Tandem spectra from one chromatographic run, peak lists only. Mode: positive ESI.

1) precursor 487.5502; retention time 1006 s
445.2404 | 100
305.0930 | 14
446.1965 | 13
332.1429 | 9
315.0661 | 8
287.0849 | 7
430.3649 | 6
470.4181 | 6
475.9596 | 5
341.0843 | 5
164.9278 | 4
382.1467 | 4
308.1156 | 4
442.3655 | 4

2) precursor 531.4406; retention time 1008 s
349.0696 | 100
489.2150 | 72
290.9771 | 29
467.1806 | 26
459.2405 | 25
449.3239 | 22
473.2485 | 20
380.0218 | 20
514.9598 | 20
515.3666 | 19
453.1155 | 19
494.3351 | 19
351.1584 | 17
513.3363 | 17

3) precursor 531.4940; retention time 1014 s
349.0693 | 100
411.2689 | 98
489.2255 | 96
515.3424 | 92
491.1255 | 61
513.3750 | 60
457.2407 | 60
376.3373 | 54
474.2652 | 49
349.2158 | 47
160.0675 | 45
227.0841 | 44
473.2048 | 44
432.3660 | 39

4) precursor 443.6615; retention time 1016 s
261.0721 | 100
425.2469 | 31
403.2330 | 31
427.1866 | 29
249.1001 | 28
424.2336 | 27
417.7741 | 24
263.1156 | 22
385.1781 | 20
381.7094 | 18
338.9904 | 17
399.1198 | 16
338.1469 | 16
271.1051 | 15

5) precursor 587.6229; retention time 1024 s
335.0535 | 100
474.2823 | 76
531.3936 | 67
530.2031 | 66
530.3899 | 49
543.3975 | 20
295.2927 | 19
336.3303 | 14
547.2988 | 13
393.1260 | 12
476.2400 | 12
475.4949 | 11
267.2405 | 10
415.2718 | 10

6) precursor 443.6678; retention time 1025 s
261.0090 | 100
316.2094 | 68
426.2702 | 65
399.2360 | 60
427.2217 | 59
272.0320 | 55
393.2313 | 50
383.1855 | 50
403.1780 | 49
377.0218 | 49
345.1240 | 45
388.4283 | 43
302.8673 | 41
385.2646 | 36

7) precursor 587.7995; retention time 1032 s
557.3192 | 100
530.3099 | 65
547.2694 | 50
531.3848 | 34
553.3971 | 28
391.1174 | 27
413.9597 | 22
544.1781 | 21
486.8343 | 21
560.5711 | 20
570.4781 | 19
571.3667 | 18
393.0881 | 18
510.5217 | 17

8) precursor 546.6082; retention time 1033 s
515.3223 | 100
503.2392 | 29
516.3425 | 28
528.4092 | 14
360.3950 | 9
504.2265 | 9
252.1810 | 7
499.9954 | 5
529.4215 | 5
374.4129 | 5
376.4388 | 5
527.5061 | 5
416.2837 | 4
277.1677 | 4

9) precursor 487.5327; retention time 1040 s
445.2404 | 100
446.2719 | 33
305.0317 | 14
447.3233 | 10
441.3899 | 8
315.1361 | 6
306.0533 | 5
444.7108 | 5
415.2730 | 4
441.1443 | 4
471.3516 | 3
471.5550 | 3
288.2092 | 3
367.2095 | 3

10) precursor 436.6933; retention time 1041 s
350.2456 | 100
336.2565 | 44
351.1986 | 29
195.0440 | 26
421.2606 | 25
239.0647 | 23
337.2849 | 23
134.1308 | 19
148.0794 | 19
391.1969 | 16
365.3130 | 14
406.1803 | 12
170.8343 | 11
187.0386 | 10

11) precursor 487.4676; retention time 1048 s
445.2375 | 100
446.1673 | 20
315.1857 | 11
305.0703 | 9
398.4314 | 7
442.2774 | 7
323.0698 | 6
244.1099 | 6
420.4315 | 6
204.1779 | 6
397.3970 | 6
429.2898 | 6
331.0242 | 6
316.1134 | 6

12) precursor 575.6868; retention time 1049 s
529.2917 | 100
393.1453 | 58
559.4639 | 52
340.2733 | 48
501.4370 | 42
530.2914 | 41
260.1644 | 36
319.0535 | 36
433.4099 | 32
535.2712 | 32
320.2065 | 31
384.9592 | 30
427.2124 | 28
403.1652 | 24

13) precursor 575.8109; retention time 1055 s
533.2240 | 100
319.0931 | 91
535.2520 | 84
455.2464 | 60
403.1512 | 59
529.3381 | 53
319.2543 | 52
247.1470 | 51
461.2408 | 50
531.3058 | 50
534.2671 | 49
385.2866 | 48
419.7093 | 48
517.1782 | 47

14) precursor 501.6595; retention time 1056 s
469.3959 | 100
485.1938 | 96
459.2728 | 57
337.1334 | 55
484.3654 | 52
457.1838 | 50
461.1208 | 50
472.5740 | 43
457.9615 | 35
335.1469 | 34
251.2601 | 33
410.9280 | 32
466.1824 | 31
480.3036 | 31

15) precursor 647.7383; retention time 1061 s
441.2635 | 100
591.3489 | 41
442.2688 | 29
385.2448 | 27
329.1981 | 20
592.3339 | 15
347.1063 | 15
291.0630 | 9
386.1441 | 9
535.3324 | 6
235.0777 | 6
527.4445 | 6
403.1539 | 5
583.1794 | 4

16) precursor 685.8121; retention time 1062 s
429.0208 | 100
661.1791 | 47
666.4530 | 46
638.2863 | 41
640.1370 | 38
666.8278 | 35
601.3285 | 33
355.0412 | 32
664.0300 | 32
427.1501 | 30
639.3156 | 30
669.1225 | 29
667.4268 | 28
663.2107 | 27

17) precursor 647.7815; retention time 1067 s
441.2850 | 100
591.3430 | 42
385.2039 | 27
442.2518 | 23
592.3600 | 20
329.1475 | 19
347.1871 | 16
291.1151 | 15
386.1607 | 12
235.0146 | 8
273.0885 | 6
403.2085 | 6
311.1115 | 5
479.2707 | 5

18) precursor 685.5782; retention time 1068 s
637.3232 | 100
638.2845 | 94
429.0454 | 82
639.3482 | 69
637.9922 | 48
666.6309 | 32
302.1747 | 31
638.7955 | 26
668.5627 | 25
513.3212 | 25
668.3344 | 23
303.1841 | 23
667.2738 | 22
605.3207 | 22

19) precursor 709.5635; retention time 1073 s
693.2844 | 100
695.2556 | 53
694.2878 | 47
653.2969 | 23
655.2579 | 10
663.3864 | 9
654.2270 | 9
664.3608 | 4
447.0890 | 4
441.3300 | 3
707.2780 | 3

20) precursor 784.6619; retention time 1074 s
761.4967 | 100
758.8260 | 45
737.5011 | 36
653.3134 | 35
299.8765 | 35
765.4375 | 33
764.8661 | 31
736.9639 | 30
735.9752 | 29
719.4671 | 29
738.4041 | 28
738.2102 | 28
711.4197 | 27
757.4282 | 27

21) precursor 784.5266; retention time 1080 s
775.6508 | 100
765.5249 | 77
772.4595 | 67
765.3363 | 65
738.0784 | 54
527.1473 | 50
752.5845 | 49
761.7947 | 48
596.5234 | 47
764.6526 | 44
616.9380 | 43
774.5219 | 43
739.3209 | 42
764.2418 | 41

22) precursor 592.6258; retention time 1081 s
574.3489 | 100
575.4318 | 30
342.2015 | 14
576.3011 | 8
198.1017 | 7
583.2577 | 7
456.3349 | 6
562.3961 | 6
388.2225 | 4
418.2091 | 4
564.4338 | 4
437.2238 | 4
525.3527 | 4
428.4075 | 4

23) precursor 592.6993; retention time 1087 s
574.3143 | 100
575.3330 | 31
342.1704 | 12
533.3500 | 8
561.7128 | 7
576.4136 | 7
175.1706 | 6
494.2517 | 6
338.8482 | 5
492.1192 | 5
430.2534 | 5
546.5729 | 4
440.1460 | 4
545.2556 | 4

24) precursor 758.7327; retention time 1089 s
588.1879 | 100
344.1100 | 80
748.7406 | 74
721.4675 | 73
404.9911 | 67
589.2538 | 62
713.3873 | 59
266.9528 | 57
503.1172 | 57
711.9902 | 56
571.0843 | 56
735.5276 | 55
740.9602 | 51
437.2983 | 50

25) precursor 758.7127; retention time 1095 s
588.2372 | 100
565.1163 | 60
646.4348 | 57
446.2617 | 45
731.1780 | 45
658.4950 | 44
676.9281 | 44
734.8442 | 43
576.5824 | 39
741.6156 | 37
664.3345 | 36
610.2094 | 36
498.3655 | 35
698.7407 | 35

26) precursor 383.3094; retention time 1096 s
283.0152 | 100
284.0599 | 99
285.0383 | 62
186.9592 | 48
335.0144 | 45
305.1246 | 38
302.0636 | 33
201.0549 | 30
357.1469 | 29
334.2674 | 28
303.8920 | 26
319.7002 | 25
337.2094 | 24
242.0223 | 23

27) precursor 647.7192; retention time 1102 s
441.2615 | 100
442.2674 | 34
591.3606 | 32
592.3563 | 28
385.1696 | 18
527.3129 | 12
542.3061 | 11
339.8980 | 11
347.1677 | 11
440.9935 | 10
629.1598 | 10
517.4921 | 10
329.2843 | 9
625.0522 | 8

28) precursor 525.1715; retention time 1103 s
445.2166 | 100
446.2661 | 29
489.5867 | 24
493.0519 | 16
503.9951 | 16
401.1933 | 13
420.8969 | 12
449.7441 | 12
425.9596 | 10
197.0099 | 10
407.2132 | 10
501.2737 | 8
427.1586 | 8
392.8031 | 8

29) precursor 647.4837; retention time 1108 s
441.2303 | 100
442.2198 | 44
591.3682 | 32
527.4197 | 27
385.1826 | 21
631.2996 | 18
592.2620 | 18
328.9866 | 13
507.0859 | 10
403.1470 | 9
528.8979 | 9
554.5537 | 8
566.2200 | 8
605.2408 | 7

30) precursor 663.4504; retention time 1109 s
551.2046 | 100
543.3657 | 100
607.2552 | 71
552.1580 | 60
544.3531 | 34
549.2166 | 27
608.3152 | 27
495.1162 | 20
607.4741 | 18
496.1368 | 17
550.1642 | 13
585.6807 | 13
648.5676 | 11
495.4254 | 10

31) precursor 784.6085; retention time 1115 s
731.1468 | 100
527.1155 | 59
774.9318 | 57
605.1469 | 55
683.4333 | 54
708.9914 | 50
780.2095 | 50
703.5217 | 45
744.4297 | 45
505.3347 | 42
725.2096 | 41
417.1781 | 41
695.7101 | 40
729.0850 | 38

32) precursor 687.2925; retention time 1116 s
667.6633 | 100
405.9283 | 73
593.8121 | 72
617.9282 | 63
652.1158 | 63
595.9424 | 61
640.9282 | 50
612.7101 | 41
643.3291 | 40
668.3046 | 40
428.0847 | 39
588.3999 | 38
397.4281 | 37
571.1007 | 36

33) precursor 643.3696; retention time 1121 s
626.1963 | 100
563.3969 | 96
555.1780 | 81
430.2408 | 75
557.3969 | 71
596.5845 | 67
597.6866 | 64
608.6163 | 57
498.8039 | 57
542.8205 | 56
624.2422 | 55
427.3032 | 54
582.8656 | 52
628.8342 | 51

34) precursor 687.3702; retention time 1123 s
669.2887 | 100
670.2117 | 88
615.3980 | 83
676.5221 | 76
467.7104 | 71
667.6964 | 71
589.7174 | 69
567.1505 | 62
568.8972 | 54
625.2184 | 52
587.3657 | 47
547.0841 | 46
608.9592 | 41
640.2103 | 40

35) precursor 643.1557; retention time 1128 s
310.9905 | 100
583.0864 | 94
619.7286 | 85
621.9594 | 71
623.7617 | 65
472.1523 | 61
554.0236 | 59
637.9598 | 59
511.0849 | 51
512.1169 | 50
577.8654 | 49
641.1873 | 47
579.9905 | 45
312.0535 | 44

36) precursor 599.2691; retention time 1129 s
272.7723 | 100
374.3042 | 82
540.7103 | 77
579.4592 | 70
502.0220 | 62
438.2103 | 59
562.3973 | 55
582.3341 | 49
309.1618 | 47
567.5714 | 43
557.4364 | 41
590.3700 | 39
501.5254 | 39
534.9728 | 39

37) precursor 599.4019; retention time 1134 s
531.6120 | 100
516.5255 | 88
467.1470 | 83
556.9912 | 79
553.9906 | 70
466.0250 | 69
563.7406 | 57
582.2041 | 56
552.0844 | 54
499.9912 | 50
540.8693 | 49
542.1716 | 47
477.0219 | 46
568.2769 | 44

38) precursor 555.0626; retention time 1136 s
536.0555 | 100
498.7221 | 76
494.0743 | 73
338.7100 | 71
457.0359 | 69
330.9607 | 58
415.2406 | 55
491.3009 | 46
362.7719 | 40
244.1467 | 40
535.7516 | 38
537.8966 | 38
456.0927 | 35
442.1780 | 34

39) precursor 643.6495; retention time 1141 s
624.9593 | 100
535.8970 | 65
225.9283 | 56
610.4280 | 47
618.9290 | 43
641.5544 | 37
550.9227 | 33
509.0179 | 30
611.0531 | 28
599.2058 | 28
447.2092 | 28
572.0536 | 28
584.1782 | 27
539.6157 | 27

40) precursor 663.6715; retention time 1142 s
607.3055 | 100
551.2546 | 97
608.2172 | 44
497.4350 | 24
497.0847 | 23
552.3459 | 15
624.9589 | 12
495.2729 | 11
645.1786 | 8
364.9594 | 8
553.4577 | 5
495.0078 | 3

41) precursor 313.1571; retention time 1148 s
280.1469 | 100
229.2402 | 63
107.0212 | 58
257.1780 | 58
110.1118 | 54
211.0842 | 49
238.8346 | 47
123.0195 | 44
293.1159 | 40
238.0531 | 38
261.0218 | 37
125.1545 | 36
121.0525 | 35
269.0844 | 34

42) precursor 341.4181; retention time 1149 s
240.0577 | 100
229.1469 | 36
186.9592 | 24
285.2090 | 24
338.0532 | 24
266.3036 | 18
167.9596 | 18
260.9592 | 16
136.0833 | 13
190.9484 | 4

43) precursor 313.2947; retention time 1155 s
285.0407 | 100
277.1492 | 96
138.8969 | 71
257.1613 | 65
151.0533 | 60
105.0452 | 53
296.9808 | 36
296.3028 | 24
103.0108 | 22

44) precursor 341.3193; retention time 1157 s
121.0215 | 100
302.8154 | 92
177.1466 | 75
247.0218 | 69
265.2042 | 54
125.0217 | 34
243.0838 | 32
191.1151 | 26
123.0844 | 26
198.9889 | 21
249.1859 | 17
111.0078 | 15
273.0169 | 13
321.9903 | 12

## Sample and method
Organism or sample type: Fungi
Instrument: amaZon X
Preparation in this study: Crude extracts of fungal strains in pure culture analysed by UPLC-ESI-MS/MS on an amaZon X ion trap.
Method: UPLC-ESI-MS/MS, amaZon X
Material: crude extract of pure fungal culture
Setting: root endosphere isolate
Dataset: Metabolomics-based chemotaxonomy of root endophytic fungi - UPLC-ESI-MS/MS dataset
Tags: Endophytes, Fungi
Repository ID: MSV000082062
